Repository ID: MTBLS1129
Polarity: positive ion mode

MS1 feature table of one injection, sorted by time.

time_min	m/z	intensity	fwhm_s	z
2.61	594.312	4.8e3	2	-
2.61	770.568	4.4e3	2	2
2.61	621.818	4.3e3	3	-
2.61	661.061	4.3e3	3	-
2.61	994.105	4.1e3	3	-
2.61	594.439	4.0e3	2	-
2.61	715.784	3.8e3	2	-
2.61	678.777	3.8e3	2	-
2.61	594.190	3.7e3	3	2
2.61	993.106	3.3e3	2	-
2.61	791.739	3.2e3	2	1
2.61	578.303	3.2e3	2	-
2.61	594.562	3.2e3	2	-
2.61	831.921	2.9e3	2	-
2.61	695.079	2.7e3	2	-
2.61	950.279	2.7e3	3	-
2.61	782.573	2.6e3	2	-
2.61	695.211	2.6e3	2	-
2.61	661.206	2.6e3	2	-
2.61	578.431	2.4e3	2	-
2.61	694.934	2.4e3	2	-
2.61	835.086	2.4e3	3	-
2.61	798.403	2.3e3	2	-
2.61	710.504	1.4e4	2	-
2.61	621.572	1.2e4	2	-
2.61	993.497	9.2e3	3	1
2.61	993.305	7.1e3	3	1
2.61	715.213	7.1e3	3	-
2.61	257.979	6.4e3	5	-
2.61	715.358	6.3e3	2	-
2.61	652.805	5.1e3	2	2
2.61	621.072	4.3e3	3	-
2.61	621.829	4.3e3	3	-
2.61	679.502	3.9e3	3	-
2.61	229.139	3.5e3	6	-
2.61	621.947	2.9e3	3	-
2.61	670.928	2.9e3	3	-
2.61	642.480	2.7e3	2	-
2.61	749.393	2.7e3	2	3
2.61	694.925	2.5e3	2	-
2.61	642.341	2.3e3	2	-
2.62	207.149	3.6e3	2	-
2.63	171.099	3.0e3	6	-
2.64	147.035	4.2e3	33	-
2.64	256.958	3.4e3	3	-
2.64	593.063	2.6e3	2	-
2.64	790.076	2.4e3	2	3
2.64	677.492	5.1e3	3	-
2.64	677.358	4.7e3	2	-
2.64	677.780	3.9e3	3	-
2.64	677.642	3.9e3	3	-
2.64	592.814	2.6e3	3	2
2.64	790.582	2.3e3	3	-
2.65	282.907	3.6e3	6	-
2.65	177.138	4.3e3	6	-
2.66	339.067	3.0e3	70	-
2.66	145.001	2.4e3	2	-
2.67	218.977	5.2e3	14	-
2.67	362.238	4.9e3	2	1
2.67	409.182	3.9e3	2	-
2.67	174.053	3.0e3	3	-
2.67	106.065	2.6e3	1	-
2.67	667.092	4.1e3	2	-
2.67	289.927	2.6e3	7	-
2.67	571.102	2.4e3	2	-
2.68	699.350	2.6e3	2	-
2.68	356.061	2.3e3	5	-
2.69	336.192	5.5e3	3	1
2.69	377.145	3.3e3	2	-
2.69	617.360	2.3e3	2	-
2.70	319.168	3.0e3	3	-
2.70	407.186	2.3e3	2	-
2.71	758.768	1.2e4	2	1
2.71	759.170	1.2e4	3	-
2.71	777.885	9.3e3	2	2
2.71	777.638	6.3e3	1	2
2.71	759.567	4.2e3	2	-
2.71	207.125	4.2e3	2	-
2.71	766.563	3.8e3	2	-
2.71	282.903	3.6e3	3	-
2.71	766.765	3.1e3	3	-
2.71	947.957	2.5e3	2	-
2.71	758.969	1.2e4	3	-
2.71	759.372	7.4e3	2	-
2.71	330.205	6.2e3	3	1
2.71	948.458	6.2e3	2	2
2.71	948.207	5.0e3	2	2
2.71	758.569	4.9e3	3	-
2.71	301.074	3.3e3	35	-
2.71	766.357	2.4e3	3	-
2.73	274.968	3.3e3	2	-
2.74	203.034	2.4e3	30	-
2.74	257.975	6.7e3	3	-
2.75	231.907	6.3e3	6	-
2.75	415.253	8.9e3	2	1
2.75	279.092	7.8e3	12	1
2.75	229.142	3.0e3	6	-
2.75	538.785	2.8e3	2	-
2.76	599.387	5.2e3	2	1
2.76	300.201	4.3e3	2	2
2.76	307.907	2.5e3	7	-
2.76	203.037	2.4e3	4	-
2.76	230.889	2.3e3	6	-
2.76	216.086	2.6e3	16	-
2.77	343.129	9.9e3	2	1
2.78	89.507	4.1e3	133	-
2.78	254.141	3.5e3	2	-
2.78	169.977	2.7e3	99	-
2.78	272.933	9.9e3	14	-
2.78	289.927	2.3e3	2	-
2.79	248.223	3.2e3	2	-
2.79	256.954	3.7e3	19	-
2.79	356.062	2.2e3	3	-
2.80	168.566	2.8e3	84	-
2.80	245.135	6.1e3	2	-
2.80	129.978	5.0e3	270	-
2.80	278.027	3.1e3	2	-
2.80	305.153	2.8e3	3	-
2.80	164.143	2.5e3	3	-
2.81	204.890	2.3e3	5	-
2.81	218.974	4.9e3	5	-
2.81	282.903	3.4e3	3	-
2.81	409.198	2.5e3	2	3
2.82	272.936	1.0e4	10	-
2.82	231.910	6.3e3	3	-
2.82	273.095	6.1e3	3	-
2.82	186.035	2.7e3	78	-
2.82	375.164	2.5e3	2	-
2.83	439.167	1.1e4	3	1
2.83	257.979	6.0e3	4	-
2.83	274.968	3.2e3	5	-
2.83	229.139	2.9e3	7	-
2.83	236.073	4.6e3	11	-
2.84	459.277	4.1e3	2	1
2.84	356.056	2.5e3	20	-
2.85	163.059	2.5e3	3	-
2.86	282.907	3.9e3	3	-
2.86	433.942	3.7e3	2	2
2.87	434.194	3.2e3	1	-
2.87	407.137	4.7e3	2	-
2.87	147.035	4.1e3	15	-
2.87	578.252	2.7e3	2	3
2.88	523.935	1.2e4	1	3
2.88	469.750	4.7e3	3	-
2.88	393.954	4.2e3	2	-
2.88	469.501	4.1e3	2	2
2.88	524.941	2.4e3	2	-
2.88	402.939	2.3e3	2	-
2.89	520.801	1.1e4	2	2
2.89	279.092	7.5e3	21	-
2.89	278.027	3.3e3	3	-
2.89	402.693	2.8e3	2	-
2.89	219.899	2.4e3	20	-
2.90	475.323	5.6e3	2	1
2.90	169.045	5.0e3	163	-
2.90	56.968	3.1e3	2	-
2.90	289.927	2.7e3	7	-
2.90	144.983	2.8e3	11	-
2.91	272.933	1.0e4	4	-
2.91	126.991	5.9e3	104	-
2.91	525.286	1.2e4	2	1
2.91	272.936	1.0e4	9	-
2.92	231.907	6.7e3	9	-
2.92	218.974	4.7e3	4	-
2.93	241.976	3.0e3	4	-
2.93	215.092	6.0e3	136	-
2.93	304.212	4.8e3	2	-
2.94	302.927	3.1e3	82	-
2.94	156.985	2.3e3	5	-
2.95	272.933	9.9e3	3	-
2.95	448.212	3.4e3	2	3
2.96	279.096	7.1e3	3	-
2.96	245.917	3.0e3	33	-
2.97	382.142	5.7e3	2	1
2.97	569.312	7.5e3	2	-
2.98	564.358	1.3e4	2	1
2.99	377.181	1.2e4	2	1
2.99	459.482	8.6e3	2	-
3.00	459.229	7.3e3	2	2
3.00	612.297	3.6e3	2	-
3.00	271.168	3.0e3	2	-
3.01	218.977	5.1e3	8	-
3.01	245.917	2.7e3	4	-
3.02	318.877	1.3e4	2	-
3.02	188.919	1.1e4	1	-
3.02	273.955	1.0e4	50	-
3.02	231.907	9.9e3	28	-
3.02	280.097	9.8e3	3	-
3.02	100.111	7.4e3	2	-
3.02	77.039	7.0e3	1	-
3.02	192.940	4.7e3	2	-
3.02	225.197	3.9e3	1	-
3.02	216.950	3.7e3	56	1
3.02	135.119	3.0e3	2	-
3.02	292.982	2.8e3	3	-
3.02	132.902	2.5e3	12	-
3.02	200.938	2.5e3	2	-
3.02	361.863	2.4e3	3	-
3.02	151.035	8.9e3	174	1
3.03	216.086	2.7e3	7	-
3.03	608.387	8.0e3	2	1
3.04	427.165	3.3e3	2	-
3.04	236.070	4.4e3	8	-
3.04	613.334	4.1e3	2	1
3.04	289.927	2.6e3	8	-
3.04	137.969	2.3e3	14	-
3.05	236.999	5.8e3	37	-
3.06	147.035	4.8e3	45	-
3.06	278.027	3.6e3	9	-
3.06	256.954	3.8e3	22	-
3.06	552.095	3.7e3	2	-
3.07	551.497	5.4e3	2	-
3.07	241.979	2.6e3	2	-
3.07	689.618	2.5e3	3	-
3.08	551.697	7.5e3	2	-
3.08	551.894	5.8e3	3	-
3.08	689.365	4.2e3	2	2
3.08	229.142	3.6e3	2	-
3.08	274.965	2.8e3	2	-
3.09	457.175	2.6e3	1	-
3.09	257.979	6.2e3	3	-
3.09	652.412	6.0e3	2	-
3.09	289.922	2.3e3	3	-
3.10	326.064	4.4e3	2	-
3.10	249.918	2.7e3	27	-
3.11	156.986	2.4e3	17	-
3.11	260.925	2.3e3	3	-
3.12	204.888	2.5e3	38	-
3.13	470.759	6.2e3	2	2
3.13	274.965	3.1e3	3	-
3.14	236.073	3.6e3	3	-
3.14	696.433	3.4e3	2	1
3.14	713.683	2.9e3	2	-
3.15	272.936	9.7e3	3	-
3.15	279.096	6.6e3	2	-
3.15	301.071	3.7e3	4	-
3.15	291.111	3.0e3	6	-
3.15	230.144	2.8e3	6	-
3.15	245.917	2.8e3	14	-
3.16	217.107	9.3e3	3	-
3.16	173.081	4.8e3	3	-
3.16	344.877	3.1e3	19	-
3.16	156.982	2.3e3	6	-
3.17	282.907	3.8e3	5	1
3.17	260.925	2.4e3	17	-
3.18	249.915	2.5e3	3	-
3.19	257.979	5.5e3	3	-
3.19	236.070	3.7e3	5	-
3.19	216.086	2.4e3	14	-
3.20	195.960	2.6e3	11	-
3.21	118.122	8.3e3	57	-
3.21	279.092	6.9e3	2	1
3.22	430.243	8.6e3	2	1
3.22	188.069	5.0e3	4	-
3.22	278.024	3.4e3	4	-
3.22	760.576	2.3e3	3	-
3.22	271.114	8.6e3	2	-
3.23	320.122	3.0e3	3	-
3.23	301.072	2.7e3	3	-
3.24	257.975	5.9e3	13	-
3.25	267.156	2.5e3	1	-
3.26	236.073	4.0e3	5	-
3.26	249.915	2.5e3	3	-
3.26	260.205	4.0e3	3	-
3.27	273.951	5.9e3	3	-
3.27	282.903	4.1e3	5	-
3.27	170.116	2.9e3	2	-
3.27	289.927	2.8e3	19	-
3.27	140.106	2.6e3	3	-
3.28	272.933	1.0e4	8	-
3.28	257.979	6.0e3	15	-
3.29	256.168	3.2e3	2	-
3.30	299.108	1.4e4	2	1
3.30	301.076	3.3e3	5	-
3.30	249.918	2.7e3	48	-
3.32	115.959	3.3e3	49	-
3.32	341.132	3.1e3	2	-
3.34	177.951	5.3e3	23	-
3.34	705.146	4.4e3	3	-
3.34	769.245	5.7e3	3	-
3.35	846.066	4.1e3	2	-
3.35	279.096	8.3e3	2	-
3.35	236.070	3.5e3	5	-
3.35	769.425	3.1e3	3	-
3.35	467.303	2.3e3	2	-
3.36	167.549	5.6e3	250	-
3.36	536.279	3.0e3	2	-
3.36	272.933	1.0e4	3	-
3.36	154.005	4.9e3	109	-
3.36	705.225	3.8e3	3	-
3.36	171.993	2.6e3	57	-
3.37	939.960	2.3e3	3	-
3.38	324.179	2.8e3	2	-
3.38	118.122	8.2e3	4	-
3.38	341.134	4.4e3	3	-
3.39	218.977	4.6e3	3	-
3.39	489.313	2.5e3	2	-
3.39	274.202	3.7e3	3	-
3.41	425.561	1.3e4	1	-
3.41	427.395	8.7e3	1	-
3.41	755.060	4.0e3	4	-
3.41	509.138	3.8e3	2	-
3.41	377.182	3.2e3	2	-
3.41	922.618	2.8e3	3	-
3.41	411.194	2.8e3	2	-
3.41	241.976	2.7e3	4	-
3.41	830.561	2.7e3	2	-
3.41	463.141	2.6e3	2	-
3.41	256.958	4.1e3	2	-
3.41	268.083	3.4e3	3	-
3.41	159.560	2.4e3	45	-
3.42	399.765	2.5e3	3	-
3.42	278.027	3.8e3	7	-
3.42	830.358	3.2e3	4	-
3.42	511.327	2.4e3	2	-
3.43	218.974	4.6e3	4	-
3.44	118.065	8.8e3	4	-
3.44	257.975	5.3e3	6	-
3.44	207.123	3.2e3	2	-
3.45	533.342	2.5e3	2	-
3.45	274.965	2.8e3	5	-
3.45	156.985	2.6e3	31	-
3.46	344.872	2.6e3	4	-
3.46	236.999	5.8e3	8	-
3.46	273.951	5.6e3	4	-
3.48	229.139	5.3e3	25	-
3.48	274.968	2.9e3	3	-
3.48	245.917	2.8e3	7	-
3.48	555.355	2.3e3	1	2
3.48	304.247	1.3e4	2	1
3.48	255.010	3.9e3	61	-
3.49	301.074	3.1e3	21	-
3.49	229.942	2.4e3	3	-
3.50	177.952	5.2e3	13	-
3.50	331.209	1.1e4	4	1
3.50	218.977	4.6e3	6	-
3.50	309.116	2.6e3	2	-
3.51	272.933	1.0e4	8	-
3.51	98.983	4.5e3	2	-
3.51	183.080	2.7e3	2	-
3.51	216.086	2.4e3	7	-
3.52	318.876	1.1e4	2	-
3.52	188.919	1.1e4	2	-
3.52	280.096	7.5e3	1	-
3.52	273.955	6.5e3	22	-
3.52	100.112	6.3e3	1	-
3.52	192.941	6.1e3	2	-
3.52	77.038	5.5e3	1	-
3.52	200.938	2.9e3	1	-
3.52	212.073	2.8e3	2	-
3.52	279.910	2.3e3	13	-
3.52	257.975	5.3e3	13	-
3.52	126.102	4.5e3	41	-
3.52	205.056	2.3e3	3	-
3.53	282.903	4.0e3	11	-
3.53	204.888	2.3e3	3	-
3.54	279.092	7.6e3	12	-
3.54	171.148	9.1e3	2	-
3.55	712.048	1.3e4	2	3
3.56	174.184	2.8e3	2	-
3.57	239.966	1.0e4	141	-
3.57	199.188	5.0e3	55	-
3.57	218.974	4.6e3	9	-
3.57	274.965	2.8e3	7	-
3.58	279.096	7.2e3	2	-
3.58	209.203	2.5e3	3	-
3.60	278.027	3.6e3	2	-
3.60	236.168	6.2e3	6	-
3.60	115.962	3.6e3	5	-
3.61	90.526	5.2e3	137	-
3.61	282.903	4.0e3	3	-
3.62	761.588	3.6e3	11	-
3.62	217.104	9.8e3	2	-
3.62	199.130	8.4e3	2	-
3.62	295.049	5.9e3	2	-
3.62	245.914	2.8e3	6	-
3.62	105.033	2.4e3	2	-
3.63	177.949	4.7e3	2	-
3.63	186.220	2.4e3	2	-
3.63	646.573	7.9e3	2	2
3.63	312.151	6.0e3	2	-
3.63	646.323	4.9e3	2	2
3.63	861.428	2.5e3	2	3
3.64	260.925	2.7e3	13	-
3.64	216.089	2.4e3	3	-
3.65	231.910	6.3e3	3	-
3.65	278.027	3.4e3	2	-
3.66	219.899	3.1e3	34	-
3.67	273.951	5.3e3	4	-
3.68	177.949	4.5e3	3	-
3.68	884.681	3.1e3	3	-
3.68	737.410	2.7e3	3	-
3.68	125.038	2.6e3	133	-
3.69	278.027	3.7e3	4	-
3.69	409.111	3.1e3	3	-
3.70	256.954	4.0e3	19	-
3.71	168.024	4.9e3	199	-
3.71	289.926	2.8e3	18	-
3.71	400.270	2.6e3	14	2
3.72	126.991	5.6e3	27	-
